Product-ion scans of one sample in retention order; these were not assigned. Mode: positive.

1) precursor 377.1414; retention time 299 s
(125.019, 20); (127.033, 20); (143.029, 53); (149.092, 18); (161.040, 22); (216.988, 24); (218.911, 93); (245.057, 61); (263.069, 28); (377.143, 100)

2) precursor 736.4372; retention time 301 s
(133.081, 99); (155.065, 58); (177.108, 93); (199.092, 27); (221.137, 39); (239.147, 45); (261.133, 32); (287.148, 33); (401.142, 28); (431.115, 100)

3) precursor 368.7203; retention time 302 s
(157.081, 31); (161.040, 13); (194.111, 56); (203.052, 18); (243.048, 17); (261.059, 16); (316.074, 12); (317.122, 60); (337.053, 100); (338.056, 23)

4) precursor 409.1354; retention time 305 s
(125.019, 27); (129.013, 100); (138.998, 47); (143.029, 21); (175.018, 22); (185.078, 37); (225.036, 58); (229.031, 29); (255.050, 27); (271.044, 29)

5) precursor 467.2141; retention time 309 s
(133.045, 20); (177.085, 15); (187.021, 14); (189.036, 16); (194.112, 63); (195.095, 16); (257.062, 15); (263.069, 13); (293.057, 14); (299.108, 100)

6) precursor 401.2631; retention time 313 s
(177.087, 100); (189.052, 45); (195.098, 40); (223.038, 64); (235.116, 48); (257.065, 40); (285.041, 42); (303.050, 40); (323.113, 74); (399.126, 46)

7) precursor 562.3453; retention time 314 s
(133.081, 37); (177.108, 37); (195.119, 21); (239.146, 24); (243.122, 15); (283.174, 32); (287.148, 18); (315.141, 100); (371.229, 15); (545.322, 17)

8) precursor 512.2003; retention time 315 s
(149.091, 14); (157.045, 25); (177.087, 100); (178.091, 16); (187.020, 20); (195.098, 75); (213.109, 10); (247.043, 65); (261.057, 11); (305.047, 22)

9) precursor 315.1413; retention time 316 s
(131.079, 45); (139.032, 49); (149.092, 50); (155.101, 77); (167.030, 90); (177.013, 64); (177.087, 57); (193.084, 100); (195.096, 67); (212.068, 49)

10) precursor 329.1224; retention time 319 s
(125.055, 53); (149.090, 49); (165.051, 41); (177.014, 100); (185.924, 45); (193.043, 45); (207.078, 37); (213.036, 37); (226.049, 54); (270.278, 50)

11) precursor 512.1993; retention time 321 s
(139.034, 69); (149.091, 29); (157.045, 100); (177.087, 47); (187.020, 23); (195.098, 80); (215.049, 19); (247.042, 63); (381.119, 39); (441.140, 44)

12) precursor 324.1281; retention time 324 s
(115.034, 23); (149.090, 42); (150.094, 21); (151.989, 18); (155.100, 22); (173.955, 17); (180.005, 17); (187.020, 100); (201.042, 16); (279.092, 54)

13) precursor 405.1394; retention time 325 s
(129.013, 24); (131.080, 14); (149.091, 61); (150.094, 9); (167.102, 19); (177.086, 60); (195.098, 100); (196.101, 9); (213.109, 12); (281.099, 8)

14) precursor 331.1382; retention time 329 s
(125.018, 100); (129.102, 71); (149.091, 81); (169.129, 88); (182.021, 70); (200.863, 71); (234.044, 71); (243.156, 98); (251.024, 70); (329.191, 94)

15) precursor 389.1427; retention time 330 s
(137.055, 16); (149.018, 100); (149.092, 15); (155.102, 14); (167.028, 14); (199.093, 13); (208.127, 18); (223.057, 19); (233.079, 13); (239.060, 15)

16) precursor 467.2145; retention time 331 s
(125.019, 15); (133.044, 15); (143.029, 27); (161.040, 14); (177.086, 48); (181.082, 36); (187.093, 100); (195.098, 28); (199.093, 16); (215.089, 11)

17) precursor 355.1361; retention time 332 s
(161.038, 45); (201.033, 35); (221.041, 43); (238.213, 32); (239.050, 39); (251.017, 54); (254.210, 51); (269.136, 37); (299.073, 95); (355.136, 100)

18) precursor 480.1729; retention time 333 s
(149.092, 58); (161.039, 19); (167.103, 28); (177.087, 100); (178.091, 31); (187.020, 46); (195.098, 85); (196.103, 24); (273.020, 25); (381.119, 37)

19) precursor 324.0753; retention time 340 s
(154.118, 41); (155.122, 12); (180.940, 74); (181.940, 12); (182.937, 11); (196.936, 39); (198.950, 100); (199.951, 17); (214.946, 22); (216.962, 34)

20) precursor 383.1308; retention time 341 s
(121.024, 25); (171.146, 44); (177.087, 25); (189.087, 26); (194.112, 73); (198.147, 29); (215.087, 20); (222.145, 36); (327.068, 39); (383.132, 100)

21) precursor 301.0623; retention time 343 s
(131.080, 30); (139.034, 39); (149.091, 34); (180.940, 71); (182.919, 24); (196.935, 100); (198.949, 36); (200.931, 44); (215.946, 22); (232.957, 32)

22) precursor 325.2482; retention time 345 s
(154.118, 100); (171.144, 30); (180.940, 63); (181.940, 13); (196.935, 37); (198.951, 85); (200.948, 11); (214.947, 16); (216.961, 30); (279.092, 8)

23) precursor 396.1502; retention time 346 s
(143.028, 80); (161.039, 100); (169.046, 99); (181.081, 82); (194.110, 89); (203.089, 84); (208.128, 79); (213.110, 80); (215.051, 90); (307.133, 85)

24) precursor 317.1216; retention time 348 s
(131.082, 25); (138.985, 19); (150.094, 22); (155.102, 17); (167.028, 34); (177.087, 30); (195.016, 17); (195.097, 19); (305.211, 100); (315.179, 20)

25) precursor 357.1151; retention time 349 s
(138.996, 52); (145.960, 70); (172.947, 49); (177.086, 49); (186.146, 43); (195.098, 100); (237.037, 44); (254.209, 47); (256.225, 48); (275.072, 46)

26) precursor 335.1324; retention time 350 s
(131.081, 55); (149.091, 50); (156.018, 48); (177.087, 100); (193.975, 46); (195.097, 45); (198.951, 41); (211.025, 54); (232.957, 43); (331.210, 42)

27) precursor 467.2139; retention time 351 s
(115.034, 12); (125.018, 14); (143.028, 16); (161.040, 22); (181.082, 35); (187.092, 100); (188.097, 10); (199.093, 27); (213.040, 17); (298.158, 13)

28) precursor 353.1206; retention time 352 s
(129.013, 57); (154.119, 100); (168.134, 72); (177.089, 47); (178.090, 47); (190.916, 48); (196.099, 74); (205.012, 53); (219.057, 58); (279.050, 44)

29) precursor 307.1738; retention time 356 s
(115.034, 12); (125.018, 44); (154.045, 9); (155.053, 100); (170.069, 12); (185.092, 60); (186.096, 11); (200.104, 17); (229.083, 26); (246.110, 65)

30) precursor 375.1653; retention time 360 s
(171.145, 42); (174.144, 52); (208.899, 98); (214.099, 43); (226.910, 64); (236.904, 100); (244.920, 31); (249.926, 34); (260.898, 40); (274.914, 30)

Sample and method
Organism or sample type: Aspergillus niger
Mass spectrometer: impact II
Study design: Aspergillus niger ATCC 1015 was grown in three different media (YPD, AF6 and EG:JM) to compare its metabolite profiles.
Run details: strain: ATCC 1015; medium: AF6
Data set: Aspergillus niger ATCC 1015 in different media
